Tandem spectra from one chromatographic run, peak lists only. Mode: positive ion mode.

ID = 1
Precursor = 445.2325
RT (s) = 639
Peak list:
90.976:3%
177.029:3%
179.068:6%
226.952:2%
259.039:6%
315.097:8%
333.102:4%
343.160:2%
389.172:13%
443.335:100%
445.233:25%
END

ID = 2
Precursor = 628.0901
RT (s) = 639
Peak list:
315.155:7%
317.173:100%
318.177:17%
319.183:3%
343.225:3%
344.256:6%
389.248:4%
438.292:4%
447.289:3%
467.311:2%
496.333:2%
505.336:3%
563.372:3%
609.419:5%
609.752:4%
621.422:3%
625.501:30%
626.504:12%
628.088:52%
END

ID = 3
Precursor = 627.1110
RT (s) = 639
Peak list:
117.092:3%
315.158:8%
317.172:100%
318.176:15%
319.179:3%
331.211:3%
343.222:4%
344.257:6%
389.252:5%
409.267:3%
438.287:2%
447.295:4%
467.308:2%
496.333:3%
505.337:3%
563.378:2%
621.414:4%
623.902:3%
624.030:5%
625.500:36%
END

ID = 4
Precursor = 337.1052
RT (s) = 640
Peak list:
90.978:2%
335.182:14%
337.105:100%
END

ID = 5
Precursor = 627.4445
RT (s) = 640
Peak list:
315.156:4%
317.173:100%
318.175:19%
331.208:4%
345.204:4%
380.248:6%
389.250:6%
438.290:7%
447.294:8%
467.311:4%
467.811:3%
496.333:4%
505.333:7%
563.380:5%
621.422:5%
622.417:4%
624.029:5%
625.498:38%
END

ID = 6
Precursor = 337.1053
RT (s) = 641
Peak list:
267.157:2%
335.184:11%
337.104:100%
END

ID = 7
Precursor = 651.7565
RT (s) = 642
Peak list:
337.105:100%
338.109:19%
339.106:3%
608.427:2%
628.088:3%
628.427:3%
628.761:85%
629.096:92%
629.431:54%
629.766:25%
630.100:10%
630.437:3%
649.453:3%
649.519:2%
END

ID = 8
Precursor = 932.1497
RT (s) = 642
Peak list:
175.132:1%
505.340:1%
563.378:1%
621.421:1%
679.458:1%
737.498:1%
795.544:1%
930.640:3%
932.148:100%
END

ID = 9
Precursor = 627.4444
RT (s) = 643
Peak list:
117.092:7%
313.199:5%
317.172:100%
318.176:16%
380.249:6%
389.251:9%
409.264:6%
438.289:8%
447.293:13%
467.308:6%
467.813:4%
496.329:6%
505.335:9%
563.374:10%
621.419:15%
622.421:5%
625.423:5%
625.497:30%
END

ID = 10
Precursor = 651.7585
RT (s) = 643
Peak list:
337.105:89%
338.108:20%
339.111:4%
608.423:7%
609.423:3%
628.087:3%
628.762:91%
629.096:100%
629.430:62%
629.764:31%
630.100:10%
630.433:3%
648.446:2%
END

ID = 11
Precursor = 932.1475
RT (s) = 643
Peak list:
563.382:1%
621.420:1%
737.501:1%
930.644:2%
932.148:100%
END

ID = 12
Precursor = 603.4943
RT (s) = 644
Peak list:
129.989:5%
226.952:5%
261.109:3%
265.964:4%
291.162:3%
306.172:3%
317.173:3%
317.210:3%
321.242:35%
322.245:6%
323.255:3%
365.136:5%
485.362:4%
600.476:5%
601.309:3%
601.441:16%
601.471:12%
601.652:3%
603.494:100%
END

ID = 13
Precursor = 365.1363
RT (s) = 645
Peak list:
90.977:19%
91.981:1%
105.035:3%
158.966:10%
226.954:5%
243.099:7%
363.170:2%
363.221:1%
365.136:100%
END

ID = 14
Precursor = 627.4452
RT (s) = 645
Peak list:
317.172:94%
380.248:20%
380.745:22%
389.250:47%
409.265:36%
438.288:27%
447.293:56%
467.310:29%
467.813:29%
496.329:29%
505.336:50%
563.376:37%
621.418:48%
625.498:100%
627.441:27%
END

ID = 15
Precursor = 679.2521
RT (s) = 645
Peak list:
337.105:52%
338.108:11%
339.111:2%
365.136:100%
366.140:24%
367.147:3%
419.255:4%
628.763:3%
629.095:3%
675.696:3%
676.469:2%
676.513:6%
677.494:12%
END

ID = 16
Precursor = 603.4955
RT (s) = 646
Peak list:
261.141:5%
265.142:23%
265.964:9%
275.130:5%
317.168:5%
320.193:5%
321.242:35%
322.241:7%
333.201:6%
365.139:18%
600.360:5%
600.452:10%
600.512:8%
600.563:5%
601.214:5%
601.444:31%
601.478:35%
603.492:100%
END

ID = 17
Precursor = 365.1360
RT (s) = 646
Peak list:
90.978:16%
105.034:2%
158.965:13%
163.073:2%
226.951:4%
243.099:4%
363.177:2%
363.219:1%
365.137:100%
END

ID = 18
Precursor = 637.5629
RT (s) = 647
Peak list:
90.976:2%
158.964:10%
226.951:25%
331.210:2%
380.244:2%
389.246:2%
438.289:2%
447.292:4%
505.338:2%
621.419:3%
634.086:11%
634.417:8%
634.486:10%
634.627:2%
634.758:3%
635.080:3%
635.408:2%
635.522:14%
637.564:100%
END

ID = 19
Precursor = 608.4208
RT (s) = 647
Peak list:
129.988:12%
164.924:12%
226.951:12%
265.143:11%
267.149:6%
301.174:10%
323.192:12%
325.212:11%
327.228:16%
328.227:6%
337.108:16%
605.442:40%
606.424:16%
606.454:20%
608.420:100%
END

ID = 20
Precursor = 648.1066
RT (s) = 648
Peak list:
333.206:4%
337.104:100%
338.108:12%
578.515:3%
608.422:4%
628.761:93%
629.095:84%
629.428:44%
629.765:19%
630.095:5%
645.502:8%
646.459:2%
646.507:4%
648.106:56%
END

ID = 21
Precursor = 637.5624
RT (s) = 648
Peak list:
158.964:7%
226.952:14%
227.954:2%
313.198:2%
337.101:2%
357.282:1%
362.922:3%
389.249:3%
447.292:3%
505.339:2%
563.369:2%
621.418:2%
633.754:2%
634.087:7%
634.426:4%
634.510:9%
634.752:2%
635.086:2%
635.424:4%
635.521:11%
637.564:100%
END

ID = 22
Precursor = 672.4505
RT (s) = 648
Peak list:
226.954:6%
323.194:20%
327.222:13%
333.166:24%
361.206:6%
385.233:58%
386.239:15%
387.246:5%
389.232:7%
419.254:26%
420.249:6%
467.313:5%
605.451:43%
606.458:13%
628.757:50%
629.095:50%
629.426:17%
629.770:19%
630.102:8%
647.753:7%
648.108:27%
648.446:17%
648.774:19%
669.509:53%
670.410:7%
670.451:8%
670.513:36%
672.453:100%
END

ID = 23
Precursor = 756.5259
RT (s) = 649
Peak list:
416.312:3%
445.234:5%
469.297:4%
479.353:3%
628.760:3%
629.093:5%
673.476:2%
699.496:3%
753.013:2%
753.200:2%
753.263:2%
753.334:4%
753.529:13%
753.664:3%
753.768:9%
753.830:3%
754.011:6%
754.266:4%
754.499:3%
754.571:6%
754.776:4%
754.839:4%
755.021:2%
756.531:100%
END

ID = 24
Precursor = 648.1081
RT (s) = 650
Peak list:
164.920:1%
317.180:3%
318.174:1%
333.208:1%
334.207:1%
337.105:47%
338.109:7%
505.337:1%
628.761:37%
629.094:33%
629.430:15%
629.762:6%
630.108:2%
644.496:2%
645.504:6%
646.515:2%
646.573:1%
648.109:100%
END

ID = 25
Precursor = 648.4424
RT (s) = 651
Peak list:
117.091:1%
318.177:1%
333.204:1%
337.104:26%
338.108:4%
389.258:1%
409.265:1%
438.283:1%
447.294:1%
467.814:1%
560.512:1%
563.367:1%
628.761:11%
629.096:11%
629.428:6%
629.757:2%
630.094:1%
645.501:3%
646.501:1%
648.443:100%
END

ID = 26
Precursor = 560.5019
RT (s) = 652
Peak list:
95.089:1%
264.270:2%
265.258:2%
557.449:2%
558.449:1%
558.479:2%
560.502:100%
END

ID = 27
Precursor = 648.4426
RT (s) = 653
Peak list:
333.201:1%
337.105:13%
338.106:2%
389.249:1%
409.266:1%
438.290:1%
447.293:1%
563.381:1%
628.760:5%
629.095:4%
629.431:3%
629.767:1%
645.492:1%
648.442:100%
END

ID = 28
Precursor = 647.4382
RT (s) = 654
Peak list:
317.174:5%
318.175:4%
333.203:9%
337.104:87%
338.108:10%
389.251:6%
409.268:6%
438.284:5%
447.288:4%
467.311:5%
496.332:4%
496.837:4%
505.329:4%
563.378:5%
621.417:8%
628.760:31%
629.094:21%
629.426:10%
629.769:4%
644.489:6%
645.497:12%
647.437:100%
END

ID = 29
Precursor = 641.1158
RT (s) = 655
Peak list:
117.092:17%
175.134:14%
313.198:14%
317.174:54%
331.211:16%
351.222:22%
371.241:13%
380.248:29%
380.744:16%
389.251:38%
409.268:37%
409.767:17%
438.287:40%
438.789:13%
447.291:52%
467.310:41%
467.811:25%
496.329:23%
505.331:19%
525.352:20%
621.416:14%
638.093:89%
638.428:100%
638.764:89%
639.099:28%
639.407:13%
639.442:19%
639.513:21%
END

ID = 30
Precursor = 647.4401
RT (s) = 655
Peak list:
317.174:5%
318.181:5%
333.204:5%
337.106:70%
338.108:6%
371.244:4%
380.246:7%
389.251:9%
409.265:9%
438.291:8%
438.788:5%
447.293:9%
467.311:12%
496.327:7%
505.335:7%
563.377:8%
621.417:6%
628.757:8%
629.095:10%
644.497:6%
645.499:11%
647.436:100%
END

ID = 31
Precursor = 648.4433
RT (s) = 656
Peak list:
337.106:3%
338.109:1%
648.443:100%
END

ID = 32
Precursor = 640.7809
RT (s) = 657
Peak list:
117.093:23%
175.133:14%
186.124:16%
313.200:20%
317.172:30%
342.220:15%
351.225:18%
371.243:16%
380.247:42%
380.750:19%
389.251:34%
409.266:45%
409.768:19%
429.281:15%
438.288:49%
438.792:18%
447.293:48%
467.311:39%
467.812:26%
496.329:27%
496.835:17%
505.334:26%
525.349:19%
563.378:14%
638.093:89%
638.431:100%
638.761:38%
638.958:20%
END

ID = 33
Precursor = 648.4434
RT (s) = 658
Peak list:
337.105:2%
648.443:100%
END

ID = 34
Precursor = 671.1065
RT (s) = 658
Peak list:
647.439:3%
647.770:3%
648.109:91%
648.443:100%
648.778:69%
649.111:28%
649.445:11%
END

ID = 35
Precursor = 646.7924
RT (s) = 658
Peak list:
117.093:10%
313.203:10%
317.172:20%
337.105:100%
380.247:13%
389.252:20%
409.267:17%
409.768:11%
438.289:21%
447.291:27%
467.308:21%
496.327:12%
505.337:21%
525.351:10%
563.378:18%
621.418:24%
643.489:24%
644.496:16%
END

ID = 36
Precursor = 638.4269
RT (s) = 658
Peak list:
117.092:33%
158.964:29%
175.132:30%
226.952:33%
313.198:33%
322.203:18%
342.221:23%
351.226:44%
371.241:23%
380.249:63%
380.749:23%
389.251:73%
409.267:69%
409.770:34%
438.289:83%
438.791:38%
447.294:64%
467.309:63%
467.812:38%
496.333:50%
496.833:26%
505.334:40%
525.349:29%
554.373:32%
563.377:19%
621.418:21%
635.523:19%
638.432:100%
END

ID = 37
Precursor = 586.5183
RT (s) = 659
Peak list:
158.966:7%
226.952:16%
233.117:12%
243.946:6%
303.193:5%
583.470:6%
584.050:6%
584.403:4%
584.451:6%
584.734:4%
586.518:100%
END

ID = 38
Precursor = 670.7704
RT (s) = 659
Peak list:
648.109:82%
648.444:100%
648.778:61%
649.112:28%
649.447:10%
667.789:2%
END

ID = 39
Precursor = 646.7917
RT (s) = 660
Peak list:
317.172:20%
337.104:100%
389.251:22%
409.267:24%
438.289:29%
447.295:30%
467.309:30%
467.810:12%
496.332:20%
505.336:26%
525.350:17%
563.379:25%
621.417:23%
622.422:13%
643.491:14%
643.540:12%
644.491:12%
END

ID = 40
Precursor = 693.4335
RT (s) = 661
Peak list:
90.978:3%
216.925:8%
226.952:8%
627.438:3%
629.446:4%
647.778:3%
648.110:89%
648.353:7%
648.444:100%
648.778:74%
649.113:31%
649.443:13%
649.774:5%
661.376:3%
667.462:4%
667.786:8%
676.561:5%
680.717:3%
689.705:3%
689.955:5%
690.213:6%
690.563:8%
690.786:5%
691.126:4%
691.462:72%
691.542:13%
691.798:89%
691.883:3%
END

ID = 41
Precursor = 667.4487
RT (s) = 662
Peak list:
648.109:98%
648.443:100%
648.778:58%
649.114:20%
649.448:6%
667.457:9%
END

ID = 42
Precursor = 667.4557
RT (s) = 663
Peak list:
648.109:97%
648.354:2%
648.444:100%
648.778:57%
649.112:22%
649.446:7%
664.470:3%
667.456:17%
END

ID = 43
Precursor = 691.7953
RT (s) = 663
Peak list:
112.077:3%
216.923:5%
226.954:11%
371.236:3%
404.241:3%
648.030:3%
648.109:100%
648.317:3%
648.444:73%
648.676:4%
648.779:50%
649.113:24%
649.446:10%
649.778:6%
666.786:8%
667.111:6%
667.455:15%
667.798:17%
668.123:9%
688.519:3%
689.457:12%
689.533:13%
689.602:5%
689.707:10%
689.951:14%
690.208:5%
691.797:57%
END

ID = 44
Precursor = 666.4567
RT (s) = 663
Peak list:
226.951:3%
648.110:100%
648.444:89%
648.781:43%
649.111:14%
649.452:2%
663.465:9%
664.465:3%
666.464:2%
END

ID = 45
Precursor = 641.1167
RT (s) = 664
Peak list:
117.092:45%
175.133:32%
186.126:25%
233.176:21%
313.201:46%
331.210:30%
351.226:35%
371.241:35%
380.246:76%
380.749:29%
389.253:86%
409.267:91%
409.769:49%
438.290:100%
438.789:53%
447.293:86%
458.306:22%
467.309:99%
467.812:39%
495.329:21%
496.331:64%
496.831:37%
505.337:47%
525.354:44%
525.850:26%
554.374:27%
563.375:25%
621.416:25%
END

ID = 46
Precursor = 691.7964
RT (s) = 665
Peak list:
158.966:5%
216.923:7%
226.952:16%
377.237:7%
383.222:7%
409.271:5%
648.109:54%
648.358:6%
648.445:81%
648.778:35%
649.117:19%
649.450:7%
667.113:13%
667.456:25%
667.793:26%
668.130:24%
668.467:6%
668.796:5%
676.564:5%
688.519:10%
689.378:5%
689.467:21%
689.536:33%
689.703:14%
689.952:21%
690.206:15%
691.795:100%
END

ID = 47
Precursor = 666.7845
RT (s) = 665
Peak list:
158.965:3%
226.951:5%
647.762:2%
648.110:83%
648.213:2%
648.444:100%
648.781:43%
649.110:14%
663.464:16%
664.474:9%
664.529:3%
666.786:32%
END

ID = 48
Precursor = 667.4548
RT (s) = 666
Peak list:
226.952:2%
648.110:61%
648.444:57%
648.779:33%
649.114:13%
649.451:4%
664.468:5%
665.462:3%
667.455:100%
END

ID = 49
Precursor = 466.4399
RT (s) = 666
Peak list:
129.988:17%
158.964:6%
226.952:6%
464.427:72%
466.440:100%
END

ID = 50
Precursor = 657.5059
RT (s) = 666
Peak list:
117.090:5%
157.105:3%
313.201:5%
315.153:4%
317.172:100%
318.138:3%
318.177:18%
343.227:2%
345.204:4%
377.270:3%
380.244:4%
389.248:4%
409.269:2%
438.279:3%
447.294:7%
467.312:5%
467.809:2%
495.315:3%
505.337:7%
506.328:3%
525.346:3%
586.518:3%
621.423:3%
654.105:6%
654.442:6%
654.537:25%
655.539:22%
657.508:48%
END

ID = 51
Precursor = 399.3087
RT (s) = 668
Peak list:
129.989:8%
396.457:12%
397.290:3%
397.462:7%
399.309:100%
END

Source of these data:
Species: Homo sapiens
Instrument: impact
Study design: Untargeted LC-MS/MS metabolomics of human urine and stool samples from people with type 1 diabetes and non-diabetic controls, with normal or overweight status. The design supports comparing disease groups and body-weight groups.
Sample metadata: material: Stool; method: C18 RP-UHPLC, positive mode, Bruker Maxis Impact
Project: SEED - Disease-associated microbial species, for disease diagnosis and preventionof Type I diabetes
